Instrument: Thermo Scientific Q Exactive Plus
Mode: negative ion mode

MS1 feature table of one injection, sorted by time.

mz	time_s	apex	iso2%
899.3401	76	1.8e5	-
193.0352	76	1.7e5	-
247.0935	76	1.7e5	-
280.1037	76	1.7e5	-
256.0938	76	1.7e5	-
164.0579	76	1.7e5	-
1151.3935	76	1.7e5	-
235.0822	76	1.6e5	-
680.7204	76	1.6e5	-
171.0299	76	1.6e5	-
156.0302	76	1.6e5	-
313.1406	76	1.6e5	-
263.0771	76	1.6e5	-
353.1087	76	1.6e5	-
142.0508	76	1.6e5	-
297.0826	76	1.5e5	-
112.0403	76	1.5e5	-
222.0982	76	1.5e5	-
367.1245	76	1.5e5	-
551.1832	76	1.5e5	-
201.0517	76	1.5e5	-
533.1724	76	1.4e5	-
303.1196	76	1.4e5	-
261.0727	76	1.4e5	-
305.0878	76	1.4e5	-
332.1096	76	1.4e5	-
187.0361	76	1.4e5	-
971.3461	76	1.3e5	-
327.1296	76	1.3e5	-
185.0565	76	1.3e5	-
216.0877	76	1.2e5	-
231.0509	76	1.2e5	-
190.0356	76	1.2e5	-
176.0386	76	1.2e5	-
294.0832	76	1.2e5	-
287.0890	76	1.2e5	-
193.0717	76	1.1e5	-
300.1199	76	1.1e5	-
264.1085	76	1.1e5	-
307.1036	76	1.1e5	-
316.1150	76	1.1e5	-
385.1349	76	9.7e4	-
330.9418	76	9.6e4	-
623.2027	76	9.6e4	-
98.0247	76	9.6e4	-
273.1091	76	9.4e4	-
171.0774	76	9.3e4	-
143.0462	76	8.7e4	-
279.0720	76	8.4e4	-
339.0933	76	7.8e4	-
248.0775	76	7.7e4	-
133.0547	77	4.3e5	-
441.1247	77	3.6e5	-
160.0436	77	2.9e5	-
265.0564	77	2.5e5	-
842.3201	77	1.9e5	-
173.0455	77	1.7e5	-
923.8530	77	1.6e5	-
269.0887	77	1.3e5	-
760.7618	77	1.2e5	-
231.9675	77	1.1e5	-
338.1092	77	1.0e5	-
324.5289	77	9.6e4	-
182.0459	77	9.5e4	-
832.2826	77	8.0e4	-
283.1033	77	7.9e4	-
351.0934	77	7.5e4	-
119.0363	78	6.8e5	-
213.1245	78	3.9e5	-
215.0562	78	1.8e5	-
152.0349	78	1.1e5	-
232.9755	78	9.4e4	-
243.9681	78	9.1e4	-
259.0934	78	8.3e4	-
162.0421	79	1.3e5	-
201.0378	79	1.1e5	-
254.1033	79	1.0e5	-
382.1729	79	8.5e4	-
154.0510	80	2.7e5	-
144.0666	80	2.5e5	-
170.0459	80	2.1e5	-
222.9918	80	1.4e5	-
301.0677	80	1.4e5	-
171.0411	80	1.2e5	-
102.0559	80	9.3e4	-
173.0818	80	9.3e4	-
238.0832	80	7.8e4	-
205.0354	80	7.4e5	-
179.0212	80	2.0e5	-
246.0618	80	1.5e5	-
249.0980	80	1.2e5	-
227.0539	80	7.5e4	-
383.1224	81	2.7e5	-
144.0302	81	2.6e5	-
386.0940	81	1.9e5	-
306.0579	81	1.6e5	-
100.0404	81	1.6e5	-
399.0964	81	1.5e5	-
230.0670	81	1.2e5	-
214.0220	81	1.1e5	-
340.1403	81	1.1e5	-
244.0826	81	7.3e4	-
203.1039	82	2.9e5	-
361.1406	82	2.8e5	-
250.0582	82	1.9e5	-
231.1351	82	1.7e5	-
163.0401	82	1.4e5	-
226.0722	82	1.3e5	-
248.0541	82	1.3e5	-
596.1337	82	1.2e5	-
325.9970	82	1.0e5	-
345.1414	82	8.6e4	-
258.0619	82	7.3e4	-
461.0655	82	7.0e4	-
189.0406	82	4.4e5	-
205.0718	82	1.8e5	-
165.0227	82	1.6e5	-
255.0987	82	8.3e4	-
300.0838	83	1.2e5	-
223.0283	83	1.1e5	-
308.0809	83	8.5e4	-
304.1515	83	7.4e4	-
237.0729	83	7.3e4	-
175.0612	85	6.2e5	-
219.0775	85	1.8e5	-
299.0886	85	1.2e5	-
293.0879	86	1.6e5	-
230.1147	86	1.2e5	-
179.0021	86	4.1e5	-
117.0147	86	2.7e5	-
241.0832	86	1.3e5	-
244.1303	86	9.8e4	-
260.0235	86	2.3e5	-
201.9970	87	1.0e5	-
252.0627	87	9.0e4	-
117.0615	87	8.8e4	-
355.0994	87	7.7e4	-
292.1038	88	3.8e5	-
289.1042	88	1.9e5	-
224.9521	88	8.3e4	-
332.0989	88	7.7e4	-
257.0281	88	5.7e5	-
302.0333	88	3.0e5	12
310.0412	88	3.0e5	8
288.9654	88	2.9e5	-
432.1200	88	2.5e5	-
287.9575	88	2.3e5	-
273.0019	88	1.6e5	-
216.9442	88	1.6e5	-
235.0460	88	1.0e5	-
347.0309	88	9.1e4	-
191.0385	88	7.2e4	-
227.0674	89	7.5e5	4
345.0939	89	4.4e5	-
246.0619	89	1.2e5	-
340.0674	89	1.1e5	-
194.0458	89	1.1e5	-
257.9475	89	8.3e4	-
130.0509	90	6.7e5	3
290.0630	90	5.8e5	-
317.0989	90	5.6e5	-
189.0881	90	2.9e5	-
218.0670	90	2.4e5	-
88.0404	90	1.8e5	-
162.0196	90	1.0e5	-
116.9788	90	7.1e4	-
217.1194	90	2.7e5	-
332.1463	90	2.0e5	-
200.0565	90	1.9e5	-
225.0518	91	3.8e5	-
185.0094	92	3.0e5	-
152.0353	92	8.9e4	-
164.0718	92	7.2e5	-
213.0882	93	2.5e5	-
190.0722	93	9.1e4	-
208.0615	93	8.1e4	-
281.0892	94	1.4e5	-
294.0944	94	1.4e5	-
259.0936	94	8.9e4	-
157.0506	95	1.3e5	-
190.0181	95	1.0e5	-
308.1099	95	8.4e4	-
188.0565	96	6.3e5	-
215.1401	96	4.3e5	-
207.0875	96	1.3e5	-
228.0992	96	1.2e5	-
144.0302	96	1.2e5	-
276.0177	97	4.8e5	-
361.1069	97	4.2e5	28
216.0336	97	3.9e5	6
131.0350	97	3.2e5	-
259.1300	97	2.9e5	-
181.0368	97	2.3e5	-
281.0991	97	2.1e5	-
369.1145	97	1.9e5	-
198.0747	97	1.8e5	-
205.0653	97	1.2e5	-
317.0208	97	9.1e4	-
576.2826	97	9.0e4	-
218.1035	97	5.4e5	-
